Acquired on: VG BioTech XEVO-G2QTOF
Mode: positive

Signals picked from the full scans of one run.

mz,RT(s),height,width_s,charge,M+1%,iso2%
219.175,520,1.4e3,4,-,-,-
354.285,538,1.0e3,5,-,-,-
186.959,539,7.2e2,2,-,-,-
111.521,549,7.0e2,6,-,-,-
111.522,562,7.7e2,5,-,-,-
200.201,566,2.3e3,5,-,-,-
184.986,567,1.0e3,10,-,-,-
111.522,569,7.5e2,1,-,-,-
186.958,573,7.0e2,1,-,-,-
184.987,575,9.7e2,2,-,-,-
111.521,575,8.5e2,4,-,-,-
186.957,577,7.0e2,7,-,-,-
204.139,587,9.4e2,5,-,-,-
139.986,598,7.7e2,1,-,-,-
186.982,601,7.6e2,4,-,-,-
182.962,608,6.8e2,12,-,-,-
129.055,614,7.9e2,3,-,-,-
259.192,614,9.9e2,3,-,-,-
259.188,615,9.3e2,1,-,-,-
195.993,622,7.3e2,2,-,-,-
205.084,625,6.7e2,1,-,-,-
317.116,625,8.1e2,1,-,-,-
149.023,625,3.4e3,3,1,13,-
205.087,625,7.5e2,3,-,-,-
279.159,625,9.3e2,3,-,-,-
112.518,627,8.5e2,1,-,-,-
195.992,627,7.2e2,2,-,-,-
186.982,631,7.9e2,1,-,-,-
112.018,634,3.8e3,43,-,-,-
186.981,636,7.4e2,1,-,-,-
195.994,636,9.7e2,10,-,-,-
186.983,637,7.4e2,1,-,-,-
184.986,639,1.6e3,27,-,-,-
111.020,639,8.1e3,60,-,-,-
111.521,640,1.2e3,8,-,-,-
182.961,640,1.3e3,4,-,-,-
139.987,640,8.8e2,5,-,-,-
223.988,642,1.5e3,9,-,-,-
184.985,649,7.9e2,6,-,-,-
639.279,653,1.3e3,3,1,57,9
692.613,654,8.2e2,2,1,56,-
570.592,654,6.8e2,2,1,51,-
199.169,654,1.8e3,2,1,15,-
329.158,654,7.5e2,1,-,-,-
111.116,655,1.3e3,2,-,-,-
598.628,655,2.3e3,1,-,-,-
599.630,655,8.6e2,2,1,23,-
282.281,656,6.6e2,2,-,-,-
607.254,656,2.3e3,2,1,32,9
482.404,657,8.3e2,2,-,-,-
338.341,657,8.4e2,3,-,-,-
391.283,657,8.2e2,3,-,-,-
149.023,658,2.5e3,8,-,-,-
626.659,658,1.2e3,2,-,-,-
338.337,658,6.7e2,1,-,-,-
196.064,659,1.1e3,2,-,-,-
280.264,659,1.4e4,1,1,22,2
245.227,659,1.7e3,1,1,20,-
338.341,659,8.7e2,3,1,23,-
212.165,659,7.5e2,1,1,24,-
263.237,659,4.9e3,1,1,22,-
171.149,659,1.6e3,5,-,-,-
279.090,659,9.4e2,1,-,-,-
599.407,659,7.3e2,2,-,-,-
512.414,659,8.0e2,2,-,-,-
556.441,660,9.5e2,1,-,-,-
354.284,660,9.3e2,4,-,-,-
174.128,660,7.4e2,4,-,-,-
512.419,661,1.1e3,1,1,23,-
279.094,661,1.1e3,6,-,-,-
468.386,661,1.1e3,1,1,26,16
170.096,661,1.0e3,9,-,-,-
363.310,661,1.7e3,2,-,-,-
424.364,661,1.1e3,2,-,-,-
319.283,661,1.2e3,1,-,-,-
187.126,661,8.6e2,6,-,-,-
319.286,661,1.1e3,2,-,-,-
702.535,661,2.0e3,4,-,-,-
746.558,661,1.0e3,4,-,-,-
333.299,662,7.0e2,4,1,36,-
703.538,662,7.2e2,2,-,-,-
659.512,662,9.3e2,4,1,18,-
174.128,662,7.3e2,1,-,-,-
658.509,663,2.4e3,8,-,-,-
614.482,663,3.0e3,7,1,38,8
101.071,663,1.4e3,11,-,-,-
352.321,663,1.2e3,2,1,32,-
615.402,663,9.0e2,2,-,-,-
616.409,663,6.9e2,1,1,60,26
599.410,663,1.3e3,2,1,45,13
146.980,663,9.5e2,12,-,-,-
616.398,663,7.2e2,1,-,-,-
570.457,663,3.4e3,7,1,36,-
354.284,664,7.4e2,3,-,-,-
439.380,664,6.7e2,3,1,18,-
526.430,664,3.4e3,7,-,-,-
655.272,664,1.2e3,1,-,-,-
219.174,664,8.9e2,2,1,24,-
144.982,664,1.6e3,18,-,-,-
746.562,664,8.3e2,2,1,41,-
